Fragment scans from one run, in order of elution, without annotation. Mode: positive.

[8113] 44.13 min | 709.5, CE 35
"mz","norm. int."
"597.4","100"
"691.5","2"

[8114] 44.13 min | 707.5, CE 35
"mz","norm. int."
"521.5","3"
"539.5","3"
"595.5","100"
"609.5","2"
"613.6","5"
"689.3","3"

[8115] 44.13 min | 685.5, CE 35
"mz","norm. int."
"279.1","38"
"355.1","54"
"374.5","39"
"391.3","59"
"421.0","66"
"463.8","30"
"473.2","100"
"474.3","45"
"480.3","34"
"523.2","29"
"575.5","95"
"587.4","88"
"599.2","51"
"613.5","91"
"625.5","38"
"626.4","46"
"627.3","30"
"657.3","27"

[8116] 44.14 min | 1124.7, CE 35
"mz","norm. int."
"863.4","2"
"994.6","5"
"995.6","7"
"1037.7","3"
"1038.7","4"
"1065.6","98"
"1066.6","100"
"1095.6","4"
"1096.8","4"
"1105.6","19"
"1106.6","25"

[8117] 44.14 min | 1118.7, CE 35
"mz","norm. int."
"432.9","19"
"474.5","10"
"488.1","51"
"510.5","73"
"587.4","35"
"620.2","25"
"692.4","20"
"768.5","93"
"882.4","22"
"906.4","56"
"920.4","20"
"1000.7","33"
"1007.1","12"
"1023.0","32"
"1090.4","9"
"1091.6","100"

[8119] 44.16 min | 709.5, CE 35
"mz","norm. int."
"597.5","100"
"691.5","3"

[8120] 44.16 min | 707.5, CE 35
"mz","norm. int."
"539.4","4"
"559.5","2"
"577.5","3"
"595.5","100"
"613.4","7"

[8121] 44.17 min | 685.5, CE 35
"mz","norm. int."
"253.5","12"
"261.2","15"
"275.6","15"
"336.3","9"
"339.6","40"
"389.2","14"
"396.0","79"
"407.2","20"
"418.3","20"
"429.1","39"
"529.1","26"
"534.3","60"
"573.2","100"
"587.5","76"
"605.5","29"
"657.6","25"
"665.2","48"
"667.2","53"

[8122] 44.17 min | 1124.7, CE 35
"mz","norm. int."
"994.6","8"
"995.7","7"
"1037.7","3"
"1038.7","3"
"1065.7","100"
"1066.6","95"
"1095.7","4"
"1096.6","4"
"1105.6","22"
"1106.7","27"

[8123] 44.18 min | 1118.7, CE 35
"mz","norm. int."
"636.4","13"
"654.5","19"
"754.4","43"
"828.3","17"
"877.8","36"
"895.0","14"
"924.4","34"
"940.5","8"
"963.0","100"
"1008.8","12"
"1033.7","26"
"1034.7","15"
"1090.0","13"
"1091.4","41"
"1092.0","10"

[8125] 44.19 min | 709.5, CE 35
"mz","norm. int."
"597.4","100"
"691.6","2"

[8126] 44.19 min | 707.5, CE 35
"mz","norm. int."
"521.4","3"
"577.5","4"
"595.5","100"
"613.6","5"
"689.5","2"

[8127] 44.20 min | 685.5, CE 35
"mz","norm. int."
"274.2","42"
"275.3","31"
"289.2","39"
"313.4","41"
"371.2","36"
"404.2","31"
"415.3","18"
"419.1","24"
"425.6","11"
"473.2","29"
"573.6","85"
"587.5","39"
"591.3","66"
"625.9","89"
"627.3","100"
"655.6","38"
"666.7","70"
"667.4","68"

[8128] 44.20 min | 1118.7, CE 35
"mz","norm. int."
"457.4","12"
"586.4","28"
"896.7","83"
"913.9","50"
"938.7","27"
"1005.7","22"
"1008.4","100"
"1028.5","33"
"1031.9","42"
"1089.7","53"
"1090.5","23"
"1091.8","55"
"1100.8","12"
"1101.7","27"

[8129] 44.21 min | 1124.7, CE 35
"mz","norm. int."
"863.6","3"
"898.5","2"
"994.6","8"
"995.6","7"
"1037.6","3"
"1038.7","5"
"1065.7","100"
"1066.7","86"
"1095.6","3"
"1096.6","3"
"1105.6","23"
"1106.7","22"

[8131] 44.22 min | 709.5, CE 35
"mz","norm. int."
"579.4","2"
"596.8","11"
"597.6","100"
"691.5","3"

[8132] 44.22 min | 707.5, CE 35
"mz","norm. int."
"485.3","2"
"503.5","2"
"521.6","6"
"539.2","3"
"573.4","2"
"595.5","100"
"609.4","4"
"613.6","5"
"675.6","3"
"689.6","5"

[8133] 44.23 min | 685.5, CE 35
"mz","norm. int."
"239.0","29"
"243.4","38"
"313.6","11"
"397.3","25"
"426.4","45"
"429.0","100"
"473.3","62"
"504.4","63"
"519.6","71"
"572.8","51"
"573.6","39"
"587.4","46"
"593.3","28"
"605.7","38"
"627.2","25"
"668.2","33"
"669.9","38"

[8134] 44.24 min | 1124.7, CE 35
"mz","norm. int."
"863.5","3"
"994.6","7"
"995.7","8"
"1037.6","2"
"1038.6","4"
"1065.6","79"
"1066.6","100"
"1095.8","3"
"1096.8","3"
"1105.7","18"
"1106.7","24"

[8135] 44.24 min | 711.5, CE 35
"mz","norm. int."
"441.3","2"
"517.8","5"
"524.6","3"
"582.0","4"
"597.1","4"
"598.9","50"
"599.6","100"
"640.5","5"
"692.6","8"

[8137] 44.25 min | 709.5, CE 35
"mz","norm. int."
"596.6","12"
"597.5","100"

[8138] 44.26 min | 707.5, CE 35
"mz","norm. int."
"521.6","2"
"539.5","3"
"577.5","6"
"595.0","6"
"595.6","100"
"609.2","2"
"613.6","7"
"689.4","4"

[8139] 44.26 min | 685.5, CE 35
"mz","norm. int."
"243.2","17"
"264.9","18"
"278.1","6"
"291.5","8"
"305.2","8"
"327.2","23"
"333.3","14"
"362.2","7"
"447.1","9"
"483.3","16"
"517.1","17"
"535.1","16"
"555.4","8"
"569.3","21"
"573.6","100"
"587.6","44"
"615.4","8"
"667.1","12"

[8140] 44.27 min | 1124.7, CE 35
"mz","norm. int."
"863.6","2"
"994.6","8"
"995.6","6"
"1037.7","4"
"1038.6","4"
"1065.6","100"
"1066.6","91"
"1095.6","4"
"1096.7","3"
"1105.7","23"
"1106.7","23"

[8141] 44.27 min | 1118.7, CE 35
"mz","norm. int."
"654.9","38"
"722.9","16"
"762.4","34"
"768.4","21"
"776.3","49"
"782.6","70"
"862.7","11"
"867.5","41"
"887.5","60"
"896.3","59"
"962.5","41"
"1007.6","39"
"1008.7","67"
"1060.8","18"
"1076.2","29"
"1091.5","100"

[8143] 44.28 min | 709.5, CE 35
"mz","norm. int."
"596.6","14"
"597.5","100"
"691.5","2"

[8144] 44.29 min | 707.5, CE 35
"mz","norm. int."
"521.5","4"
"539.5","2"
"559.5","2"
"595.4","100"
"613.5","4"
"689.3","4"

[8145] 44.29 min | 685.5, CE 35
"mz","norm. int."
"257.2","20"
"277.2","32"
"313.6","16"
"317.3","16"
"342.9","33"
"429.3","12"
"479.4","13"
"573.4","100"
"586.9","30"
"587.8","44"
"589.5","41"
"593.3","45"
"605.8","71"
"625.5","81"
"627.6","41"
"636.6","26"
"639.2","26"
"667.5","60"

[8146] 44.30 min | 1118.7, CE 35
"mz","norm. int."
"478.1","28"
"624.1","21"
"638.7","28"
"653.2","28"
"654.9","37"
"761.6","22"
"817.0","25"
"877.6","37"
"928.8","25"
"948.7","30"
"985.5","27"
"990.4","20"
"1008.6","100"
"1015.5","21"
"1076.1","53"
"1091.5","24"
"1092.2","46"
"1101.5","17"

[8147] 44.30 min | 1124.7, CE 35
"mz","norm. int."
"863.4","2"
"898.6","3"
"994.5","8"
"995.6","6"
"1037.7","3"
"1038.7","3"
"1065.7","100"
"1066.6","92"
"1095.6","3"
"1096.6","3"
"1105.7","23"
"1106.7","23"

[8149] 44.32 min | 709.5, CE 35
"mz","norm. int."
"579.5","2"
"596.5","18"
"597.5","100"
"691.4","2"

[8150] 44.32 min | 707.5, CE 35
"mz","norm. int."
"447.3","4"
"501.6","2"
"521.3","4"
"539.6","3"
"577.7","5"
"595.6","100"
"613.2","2"
"613.8","5"
"689.6","9"

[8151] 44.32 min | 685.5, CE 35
"mz","norm. int."
"307.5","23"
"314.4","25"
"317.4","36"
"331.3","31"
"356.9","12"
"403.6","44"
"473.5","68"
"503.9","25"
"523.4","15"
"573.4","100"
"575.3","15"
"587.3","71"
"605.6","67"
"625.9","54"
"627.5","12"
"667.6","36"

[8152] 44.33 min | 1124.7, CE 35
"mz","norm. int."
"863.5","2"
"864.5","2"
"898.6","2"
"994.6","7"
"995.7","7"
"1037.8","4"
"1038.7","4"
"1065.7","100"
"1066.7","100"
"1095.7","4"
"1096.7","4"
"1105.7","23"
"1106.7","25"

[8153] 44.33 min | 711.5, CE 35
"mz","norm. int."
"268.1","2"
"317.3","2"
"348.4","3"
"351.6","2"
"415.5","3"
"431.5","2"
"581.4","8"
"597.2","5"
"598.6","34"
"599.6","100"
"601.5","2"
"693.2","3"

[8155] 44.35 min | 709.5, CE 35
"mz","norm. int."
"596.8","14"
"597.6","100"
"691.4","2"

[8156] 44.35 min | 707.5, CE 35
"mz","norm. int."
"397.4","2"
"451.6","3"
"521.5","5"
"539.4","2"
"573.6","4"
"577.7","3"
"595.5","100"
"609.4","5"
"613.5","5"

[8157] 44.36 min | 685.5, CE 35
"mz","norm. int."
"261.5","14"
"289.3","20"
"317.5","16"
"350.7","17"
"367.3","16"
"407.5","15"
"447.3","34"
"462.3","22"
"473.4","100"
"479.4","54"
"501.4","17"
"573.6","22"
"587.4","81"
"625.7","25"
"629.5","15"
"665.5","33"
"667.0","28"
"668.6","31"

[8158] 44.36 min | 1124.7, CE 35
"mz","norm. int."
"863.5","2"
"994.5","7"
"995.6","8"
"1037.6","4"
"1038.7","4"
"1065.7","91"
"1066.6","100"
"1095.6","3"
"1096.7","4"
"1105.7","20"
"1106.7","25"

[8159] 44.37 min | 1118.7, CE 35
"mz","norm. int."
"588.7","46"
"763.7","40"
"777.2","12"
"783.4","12"
"829.8","19"
"859.4","24"
"865.2","20"
"876.9","14"
"920.4","39"
"930.3","44"
"948.8","22"
"959.0","12"
"1007.6","27"
"1008.6","32"
"1074.1","35"
"1075.8","65"
"1090.6","34"
"1091.7","100"

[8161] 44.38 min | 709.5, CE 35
"mz","norm. int."
"579.4","2"
"596.4","19"
"597.5","100"

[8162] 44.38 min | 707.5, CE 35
"mz","norm. int."
"317.3","2"
"425.5","2"
"521.6","4"
"539.7","3"
"577.6","3"
"595.5","100"
"613.6","5"

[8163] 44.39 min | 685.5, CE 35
"mz","norm. int."
"211.3","20"
"235.3","21"
"280.7","40"
"284.1","20"
"391.3","19"
"425.3","27"
"430.1","19"
"442.4","27"
"557.3","33"
"561.7","52"
"573.4","100"
"587.4","21"
"596.8","17"
"599.4","34"
"606.3","17"
"627.5","44"
"641.9","29"
"667.4","32"

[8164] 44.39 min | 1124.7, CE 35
"mz","norm. int."
"994.5","6"
"995.6","7"
"1038.6","4"
"1065.7","73"
"1066.6","100"
"1067.7","2"
"1095.6","3"
"1096.7","4"
"1105.6","15"
"1106.6","28"

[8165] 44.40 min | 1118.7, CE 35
"mz","norm. int."
"654.1","11"
"675.6","30"
"720.5","32"
"730.9","87"
"768.5","10"
"856.2","29"
"861.6","29"
"890.8","20"
"948.8","20"
"961.6","24"
"1008.7","96"
"1014.6","28"
"1031.5","10"
"1034.7","20"
"1044.5","47"
"1080.7","21"
"1090.5","10"
"1091.5","100"

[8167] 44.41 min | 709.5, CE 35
"mz","norm. int."
"597.4","100"
"691.4","2"

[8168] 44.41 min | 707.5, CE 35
"mz","norm. int."
"521.4","5"
"559.2","2"
"577.5","3"
"595.4","100"
"609.4","2"
"613.4","4"
"689.6","3"

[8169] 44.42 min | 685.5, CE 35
"mz","norm. int."
"391.3","19"
"403.3","72"
"419.7","14"
"426.1","63"
"429.4","39"
"447.3","68"
"474.5","61"
"524.3","32"
"558.6","35"
"567.4","74"
"573.6","100"
"586.5","14"
"587.6","23"
"605.4","54"
"627.8","59"
"657.0","36"
"667.5","43"
"668.4","22"

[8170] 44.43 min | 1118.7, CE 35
"mz","norm. int."
"602.7","34"
"623.3","6"
"737.3","11"
"765.2","100"
"796.8","66"
"833.5","42"
"877.6","16"
"895.7","36"
"917.8","17"
"928.5","13"
"947.8","54"
"997.9","11"
"1021.4","29"
"1075.1","8"
"1075.8","36"
"1089.4","37"
"1090.4","7"
"1091.5","71"

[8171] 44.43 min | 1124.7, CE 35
"mz","norm. int."
"863.5","3"
"994.6","8"
"995.7","6"
"1037.7","3"
"1065.7","100"
"1066.6","82"
"1095.7","3"
"1096.8","3"
"1105.7","22"
"1106.6","22"

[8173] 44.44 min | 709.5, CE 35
"mz","norm. int."
"597.4","100"
"691.4","3"

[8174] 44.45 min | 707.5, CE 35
"mz","norm. int."
"539.4","2"
"595.5","100"
"609.4","2"
"613.5","3"
"689.2","2"

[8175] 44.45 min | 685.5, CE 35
"mz","norm. int."
"235.9","24"
"272.2","29"
"317.4","50"
"421.0","20"
"425.5","35"
"429.0","27"
"447.1","33"
"455.7","21"
"474.6","27"
"497.2","17"
"569.6","31"
"573.4","49"
"587.4","100"
"615.2","47"
"619.0","27"
"625.5","31"
"627.6","17"
"638.6","15"

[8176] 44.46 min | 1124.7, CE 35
"mz","norm. int."
"863.6","2"
"898.6","2"
"994.6","8"
"995.7","6"
"1037.6","4"
"1038.7","3"
"1065.7","100"
"1066.6","92"
"1095.6","4"
"1096.7","4"
"1105.7","24"
"1106.7","24"

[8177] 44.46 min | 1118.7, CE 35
"mz","norm. int."
"393.1","18"
"475.3","65"
"477.4","71"
"524.6","25"
"667.6","36"
"753.4","100"
"781.3","16"
"828.4","45"
"858.8","18"
"877.7","43"
"920.6","25"
"949.0","20"
"987.2","23"
"1007.5","38"
"1074.5","17"
"1088.8","31"
"1091.8","29"
"1101.8","45"

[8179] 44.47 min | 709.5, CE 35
"mz","norm. int."
"579.5","2"
"597.4","100"
"691.5","3"

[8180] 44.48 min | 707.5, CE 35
"mz","norm. int."
"269.4","2"
"594.9","5"
"595.5","100"
"609.6","7"
"613.6","10"
"689.5","4"

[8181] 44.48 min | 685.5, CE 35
"mz","norm. int."
"317.3","23"
"333.3","47"
"366.4","33"
"415.3","29"
"425.6","60"
"432.5","48"
"479.3","47"
"493.3","40"
"499.7","39"
"502.0","31"
"555.3","30"
"573.6","100"
"587.5","96"
"625.7","54"
"627.3","19"
"653.4","29"
"667.0","74"
"669.6","98"

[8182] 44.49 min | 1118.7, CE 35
"mz","norm. int."
"570.0","11"
"602.7","18"
"606.3","21"
"612.8","16"
"654.7","53"
"722.3","9"
"736.3","10"
"910.6","20"
"928.7","37"
"948.5","24"
"969.6","18"
"1006.5","19"
"1008.8","51"
"1058.8","15"
"1075.0","15"
"1075.8","14"
"1090.0","23"
"1091.6","100"

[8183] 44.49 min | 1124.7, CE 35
"mz","norm. int."
"863.5","2"
"994.5","6"
"995.6","7"
"1037.6","3"
"1038.8","3"
"1065.6","85"
"1066.6","100"
"1095.6","4"
"1096.7","3"
"1105.7","20"
"1106.7","23"
